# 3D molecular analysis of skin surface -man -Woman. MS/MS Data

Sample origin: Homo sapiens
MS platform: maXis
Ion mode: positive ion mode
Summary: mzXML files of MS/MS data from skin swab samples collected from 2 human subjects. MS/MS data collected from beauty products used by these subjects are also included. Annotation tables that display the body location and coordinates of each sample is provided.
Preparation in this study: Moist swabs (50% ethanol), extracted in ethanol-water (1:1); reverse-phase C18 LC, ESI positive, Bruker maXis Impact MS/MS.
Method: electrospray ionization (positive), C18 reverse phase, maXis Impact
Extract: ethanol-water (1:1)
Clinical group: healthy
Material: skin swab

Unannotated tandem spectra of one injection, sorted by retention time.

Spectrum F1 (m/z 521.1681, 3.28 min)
mz,intensity
515.268,290
512.785,517
512.279,999
480.989,335
470.777,284
426.238,290
382.234,352
328.217,290
276.110,318
197.081,272
181.054,340
133.087,426
132.102,301
103.075,278

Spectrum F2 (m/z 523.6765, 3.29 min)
mz,intensity
521.278,666
521.242,735
520.724,722
459.236,652
450.149,694
344.094,791
327.194,694
316.685,735
293.964,999
252.138,847
240.156,722
177.103,805
123.048,722
89.058,652

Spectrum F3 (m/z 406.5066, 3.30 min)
mz,intensity
404.705,916
404.232,888
404.200,990
403.734,463
396.218,491
395.229,999
388.255,453
362.089,639
323.172,444
318.042,481
273.057,537
247.133,435
191.072,500
166.101,416

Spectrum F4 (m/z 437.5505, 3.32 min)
mz,intensity
435.260,999
435.195,379
413.118,316
404.126,341
399.229,316
392.043,410
372.886,323
340.186,354
297.148,316
296.152,484
275.148,385
274.136,391
210.132,385
196.102,372

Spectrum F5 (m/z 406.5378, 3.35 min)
mz,intensity
398.689,729
388.149,729
362.233,808
355.011,729
291.771,777
271.862,729
265.156,697
263.959,713
244.174,951
221.133,999
207.057,824
174.132,951
165.814,856
132.070,697

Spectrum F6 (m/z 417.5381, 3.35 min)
mz,intensity
415.256,681
406.762,848
405.856,802
391.193,681
389.090,984
338.994,818
303.142,712
265.094,666
221.148,999
210.106,712
170.063,787
133.083,666
131.089,651
102.069,742

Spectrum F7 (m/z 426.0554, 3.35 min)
mz,intensity
418.140,541
417.748,680
417.239,999
406.120,791
388.192,652
352.224,583
347.168,583
253.042,680
234.075,638
226.135,541
197.111,721
186.105,541
176.989,610
156.083,638

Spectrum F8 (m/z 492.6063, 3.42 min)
mz,intensity
490.259,773
487.577,717
481.766,773
481.259,802
474.192,760
433.008,661
431.213,703
378.164,760
304.150,717
289.068,731
253.092,731
239.148,999
215.069,816
185.078,717

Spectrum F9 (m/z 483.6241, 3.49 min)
mz,intensity
480.813,957
445.237,900
423.036,816
388.028,746
387.201,802
269.107,802
254.135,690
243.153,774
221.137,999
219.126,675
210.077,690
177.113,675
144.079,661
132.986,675

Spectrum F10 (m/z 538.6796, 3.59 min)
mz,intensity
535.258,494
521.948,613
517.937,584
507.755,484
501.498,484
360.060,475
345.983,514
313.197,465
286.129,613
265.162,999
207.055,514
150.109,554
146.099,554
133.083,475

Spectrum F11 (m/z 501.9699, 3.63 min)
mz,intensity
499.963,574
499.571,500
499.260,510
496.268,606
495.945,999
488.951,776
488.591,680
459.549,627
409.976,595
394.218,531
393.212,765
284.166,521
277.064,595
271.115,680

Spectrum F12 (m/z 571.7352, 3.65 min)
mz,intensity
569.360,863
551.697,893
550.202,726
541.862,878
530.937,742
512.970,726
359.118,711
342.190,999
320.671,863
312.966,726
224.145,711
177.122,802
140.058,802
109.955,787

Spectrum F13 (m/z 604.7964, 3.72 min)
mz,intensity
603.274,666
603.221,711
602.835,847
602.317,681
601.297,832
589.297,651
561.142,999
459.144,711
457.142,651
410.125,666
390.164,666
340.220,666
265.160,666
94.855,757

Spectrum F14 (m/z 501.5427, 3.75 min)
mz,intensity
499.290,120
479.725,120
457.108,111
443.152,97
442.160,439
441.154,999
411.996,109
403.080,99
401.161,155
346.042,127
229.074,99
189.059,136
167.067,106
162.978,99

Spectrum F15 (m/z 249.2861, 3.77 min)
mz,intensity
203.016,922
202.067,897
193.119,205
162.009,999
135.000,538
86.951,769

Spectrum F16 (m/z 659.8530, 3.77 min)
mz,intensity
656.909,999
656.760,910
653.990,717
641.241,871
624.822,589
520.567,692
433.147,743
374.152,576
311.124,679
298.154,589
254.139,653
235.101,576
217.135,768
133.086,973

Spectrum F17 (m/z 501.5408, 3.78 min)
mz,intensity
469.260,390
442.150,349
441.157,999
404.147,422
397.059,341
381.951,333
349.947,317
337.133,382
297.008,430
277.047,341
206.020,471
193.860,414
154.000,520
152.058,325

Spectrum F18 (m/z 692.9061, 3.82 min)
mz,intensity
692.902,999
690.402,602
689.915,650
607.224,554
509.159,590
497.905,590
488.951,554
373.441,578
298.959,650
264.975,734
255.152,566
216.122,650
124.079,566
108.922,614

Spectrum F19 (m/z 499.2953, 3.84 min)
mz,intensity
497.296,583
496.948,999
491.280,988
490.589,572
485.284,634
481.933,676
441.153,510
407.245,614
385.189,562
297.118,551
295.686,634
265.163,551
235.789,645
89.068,551

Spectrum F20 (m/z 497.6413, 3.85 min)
mz,intensity
495.973,999
491.951,457
491.276,713
490.964,441
483.292,426
482.514,534
442.170,372
410.116,441
323.105,410
309.161,426
279.816,387
277.166,410
271.099,387
211.123,449

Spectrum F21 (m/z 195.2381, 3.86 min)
mz,intensity
193.116,147
179.982,786
177.011,900
172.997,999
171.045,180
165.090,524
163.036,590
149.007,704
135.011,426
130.998,720
119.017,442
104.049,295

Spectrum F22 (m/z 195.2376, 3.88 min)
mz,intensity
176.035,705
174.997,866
164.975,573
152.974,779
150.028,646
148.017,588
140.954,705
138.054,617
134.086,573
133.087,558
132.020,999
117.024,808
112.130,602
110.034,588

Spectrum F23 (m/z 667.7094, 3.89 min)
mz,intensity
609.137,809
603.708,758
576.092,896
575.593,965
488.185,982
452.733,999
405.195,930
375.145,758
363.181,758
359.177,861
309.063,741
251.131,809
221.075,775
144.191,896

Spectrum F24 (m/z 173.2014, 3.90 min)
mz,intensity
171.063,550
156.959,782
155.108,999
155.006,492
153.092,449
143.052,840
139.021,593
131.931,724
130.987,579
130.039,724
104.008,506
88.981,680

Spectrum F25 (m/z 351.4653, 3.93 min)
mz,intensity
349.199,725
349.157,999
322.179,561
310.039,547
304.130,547
289.143,534
281.068,670
273.087,602
269.110,684
235.135,575
225.758,616
205.906,738
132.987,575
99.043,547

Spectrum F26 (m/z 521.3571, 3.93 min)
mz,intensity
519.325,657
518.256,527
515.174,462
498.965,481
434.937,509
349.158,509
344.194,546
325.193,481
261.959,527
243.154,546
230.059,481
221.137,999
133.088,990
77.953,546

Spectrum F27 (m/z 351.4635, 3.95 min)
mz,intensity
349.199,999
340.854,398
340.715,483
323.126,550
304.922,457
303.111,398
292.989,389
261.814,432
259.953,415
226.908,406
214.163,483
160.136,423
131.064,449
125.060,423

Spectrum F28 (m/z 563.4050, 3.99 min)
mz,intensity
560.900,532
550.013,596
484.184,513
406.245,522
397.236,477
343.843,486
331.215,495
287.178,889
279.818,458
265.169,522
221.156,513
221.136,999
177.117,687
144.081,568

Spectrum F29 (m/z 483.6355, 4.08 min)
mz,intensity
482.010,532
455.152,508
439.137,806
360.875,459
307.857,443
271.091,443
243.152,443
232.129,951
221.163,580
221.138,741
188.104,999
188.083,443
144.075,500
133.088,604

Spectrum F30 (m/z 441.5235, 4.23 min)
mz,intensity
432.231,304
426.209,478
421.029,999
387.146,391
383.132,362
382.237,507
359.240,550
353.202,463
341.949,681
293.135,521
261.106,652
249.145,681
192.077,724
